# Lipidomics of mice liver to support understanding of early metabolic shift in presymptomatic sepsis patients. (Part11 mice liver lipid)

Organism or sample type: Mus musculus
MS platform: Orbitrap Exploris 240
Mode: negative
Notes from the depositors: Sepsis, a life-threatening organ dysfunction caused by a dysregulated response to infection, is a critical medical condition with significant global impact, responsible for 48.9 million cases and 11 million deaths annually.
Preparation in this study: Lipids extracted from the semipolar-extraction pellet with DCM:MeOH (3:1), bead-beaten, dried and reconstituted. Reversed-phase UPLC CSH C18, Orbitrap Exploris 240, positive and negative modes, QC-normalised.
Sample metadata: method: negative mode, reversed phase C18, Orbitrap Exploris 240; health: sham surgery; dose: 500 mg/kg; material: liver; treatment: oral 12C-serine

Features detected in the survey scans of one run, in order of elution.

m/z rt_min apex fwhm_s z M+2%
1153.131 10.54 1.1e5 12 - -
1084.416 10.54 9.7e4 6 - -
1126.464 10.54 8.1e4 3 - -
1088.430 10.54 8.0e4 4 - -
967.494 10.54 7.3e4 3 - -
543.224 10.54 6.7e4 11 - -
1167.120 10.55 1.2e5 14 - -
1049.453 10.55 9.7e4 7 1 -
997.504 10.55 9.6e4 14 - -
1069.218 10.55 9.4e4 7 1 45
1038.490 10.55 8.1e4 5 - -
934.471 10.55 7.2e4 5 - -
1224.400 10.55 7.2e4 7 - -
1145.199 10.56 1.7e5 10 1 92
1038.425 10.56 9.7e4 17 - -
595.101 10.56 9.1e4 7 1 -
1230.419 10.56 7.1e4 9 - -
1107.110 10.58 3.8e5 16 - -
922.513 10.58 1.4e5 9 1 -
990.500 10.58 9.2e4 9 1 -
860.541 10.59 2.6e5 11 1 -
1109.108 10.59 1.8e5 17 - -
502.138 10.59 1.8e5 38 - -
893.155 10.62 8.4e4 11 1 -
257.819 10.63 1.5e5 153 - -
221.842 10.64 3.4e5 154 - -
261.892 10.64 1.6e5 45 - -
255.822 10.64 1.5e5 154 - -
263.889 10.64 1.1e5 50 - -
218.817 10.64 8.8e4 15 - -
228.846 10.64 7.9e4 15 - -
219.892 10.64 7.9e4 14 - -
223.840 10.64 7.4e4 51 - -
221.889 10.64 6.9e4 14 - -
584.526 10.66 1.3e5 11 - -
868.606 10.74 1.1e5 14 1 -
776.340 10.84 2.8e5 11 - -
764.581 10.84 1.5e5 11 - -
881.610 10.84 1.4e5 13 - -
565.281 10.84 9.7e4 23 - -
308.907 10.84 9.2e4 160 - -
228.960 10.85 2.0e5 46 - -
705.512 10.85 2.0e5 9 1 -
773.499 10.85 1.9e5 10 1 -
821.480 10.85 8.7e4 9 1 -
777.473 10.86 3.5e5 10 1 -
778.338 10.86 2.5e5 11 1 45
271.007 10.86 1.6e5 33 - -
229.874 10.88 1.5e5 20 - -
777.344 10.88 1.4e5 11 - -
826.501 10.88 1.1e5 11 - -
271.921 10.88 1.0e5 17 - -
1076.460 10.88 7.6e4 11 1 -
818.591 10.89 2.4e5 15 1 19
607.328 10.89 1.7e5 23 - -
1002.454 10.89 1.3e5 13 1 29
743.139 10.89 9.6e4 8 1 47
1138.431 10.89 7.8e4 12 1 -
495.244 10.89 7.0e4 13 - -
986.564 10.90 3.4e5 13 1 24
878.513 10.90 3.1e5 13 1 -
880.606 10.90 2.6e5 13 - -
859.616 10.90 1.7e5 12 - -
827.512 10.90 1.0e5 12 1 -
203.087 10.90 7.7e4 14 - -
941.576 10.90 7.6e4 11 - -
992.581 10.91 2.1e5 14 1 18
786.369 10.91 2.0e5 10 1 57
512.166 10.91 1.4e5 11 - -
862.486 10.91 1.1e5 11 - -
352.853 10.91 1.1e5 5 - -
274.960 10.91 1.0e5 21 - -
904.510 10.91 1.0e5 14 1 -
313.968 10.91 8.9e4 12 - -
929.472 10.91 8.6e4 4 - -
307.937 10.91 7.7e4 5 - -
894.487 10.91 7.6e4 13 1 -
299.919 10.91 7.0e4 6 - -
1116.522 10.91 6.8e4 13 1 -
887.465 10.91 6.7e4 11 - -
346.018 10.92 4.3e5 19 1 -
341.049 10.92 3.7e5 158 - -
940.484 10.92 3.7e5 11 1 19
1054.552 10.92 2.2e5 13 1 21
252.997 10.92 2.2e5 23 - -
800.497 10.92 1.8e5 13 1 42
1008.471 10.92 1.7e5 13 1 19
840.506 10.92 1.7e5 11 1 -
504.135 10.92 1.2e5 23 - -
946.501 10.92 1.1e5 13 1 -
914.565 10.92 1.1e5 13 1 42
491.359 10.92 1.0e5 14 1 -
1122.540 10.92 9.6e4 13 1 29
1026.162 10.92 9.0e4 25 - -
608.331 10.92 8.0e4 23 - -
940.568 10.92 7.0e4 11 - -
846.577 10.93 1.9e5 13 1 46
204.974 10.93 1.8e5 150 - -
1070.442 10.93 1.2e5 12 - -
930.457 10.93 9.0e4 12 - -
465.247 10.93 8.7e4 19 - -
873.595 10.93 8.2e4 11 - -
976.542 10.93 8.1e4 11 1 40
225.798 10.94 6.7e4 7 - -
908.569 10.95 1.1e5 12 - -
1028.161 10.95 6.9e4 24 1 -
254.957 10.96 1.5e5 36 - -
313.054 10.96 7.6e4 51 - -
769.557 10.97 2.1e5 15 1 -
208.977 10.97 7.9e4 22 - -
882.620 11.00 1.3e5 17 - -
836.541 11.00 7.3e4 11 - -
205.988 11.03 4.4e5 5 - -
215.868 11.03 3.8e5 12 - -
231.932 11.03 3.3e5 3 - -
352.853 11.03 2.9e5 5 - -
227.894 11.03 2.3e5 3 - -
217.866 11.03 2.3e5 16 - -
241.946 11.03 2.1e5 3 - -
229.920 11.03 1.9e5 38 - -
231.918 11.03 1.2e5 13 - -
307.937 11.03 7.3e4 3 - -
790.596 11.07 2.1e5 16 1 -
207.837 11.14 2.9e5 113 - -
205.840 11.14 2.8e5 105 - -
1025.162 11.17 8.5e4 26 - -
804.552 11.18 1.5e5 11 1 -
1027.161 11.18 8.4e4 25 - -
844.607 11.19 1.5e5 18 1 14
868.607 11.22 3.2e5 13 1 17
776.557 11.30 9.4e4 30 1 20
744.139 11.36 7.7e4 12 - -
977.152 11.37 1.3e5 11 1 69
988.047 11.37 7.1e4 10 1 56
743.139 11.39 1.0e5 11 - -
745.138 11.39 7.4e4 10 - -
660.709 11.46 1.6e5 5 - -
500.784 11.46 1.2e5 5 - -
352.853 11.46 9.4e4 5 - -
200.859 11.51 6.9e4 3 - -
800.340 11.53 1.2e5 11 - -
780.554 11.54 3.6e5 14 1 -
802.338 11.56 1.2e5 11 - -
792.554 11.71 2.9e5 11 1 19
837.545 11.72 9.4e4 12 1 -
1026.162 11.73 7.0e4 17 - -
898.513 11.75 1.0e5 13 1 -
836.541 11.76 1.7e5 12 - -
966.499 11.78 7.1e4 11 - -
828.354 11.80 9.8e4 11 1 -
826.356 11.80 8.4e4 14 1 -
882.622 11.89 1.5e5 15 1 19
212.911 11.94 1.2e5 3 - -
352.854 11.94 9.8e4 5 - -
200.859 11.94 8.4e4 3 - -
906.622 11.98 1.8e5 13 1 24
829.643 11.99 4.2e5 14 1 17
776.559 11.99 9.9e4 13 1 -
803.628 12.00 2.3e5 13 1 14
1011.200 12.06 9.9e4 11 - -
1012.201 12.08 1.1e5 10 1 -
806.591 12.12 3.3e5 15 1 14
220.814 12.19 7.3e4 29 - -
1025.163 12.20 8.5e4 14 1 86
248.900 12.24 1.3e5 135 - -
434.872 12.29 1.3e5 154 - -
726.325 12.38 7.6e4 11 1 -
726.544 12.48 8.4e4 13 - -
855.659 12.49 3.7e5 14 1 17
776.340 12.49 1.4e5 11 1 94
822.578 12.50 1.1e5 15 - -
1036.095 12.50 8.7e4 12 - -
1098.538 12.50 7.0e4 18 1 -
900.594 12.51 3.2e5 16 1 -
1030.551 12.52 1.1e5 18 1 22
963.568 12.52 1.0e5 16 - -
777.473 12.52 9.0e4 11 1 -
1046.124 12.53 3.1e5 9 1 53
1044.127 12.53 2.4e5 9 1 -
1056.154 12.53 1.7e5 8 1 36
829.643 12.53 1.6e5 15 1 -
1054.156 12.53 1.3e5 9 1 -
209.834 12.53 1.1e5 20 - -
756.554 12.53 9.3e4 13 1 -
303.939 12.53 9.1e4 65 - -
1037.095 12.53 8.1e4 7 1 70
786.369 12.53 7.6e4 8 1 -
271.921 12.53 7.2e4 9 - -
313.968 12.53 7.0e4 14 - -
890.565 12.53 6.8e4 14 - -
252.927 12.53 6.7e4 5 - -
834.613 12.54 3.9e5 16 1 -
1039.229 12.54 1.4e5 11 1 -
968.580 12.54 1.1e5 16 - -
962.564 12.55 1.8e5 17 - -
249.978 12.56 3.3e5 3 1 -
235.926 12.56 3.0e5 5 - -
239.949 12.56 2.1e5 5 - -
225.897 12.56 2.1e5 3 - -
352.854 12.56 1.3e5 8 - -
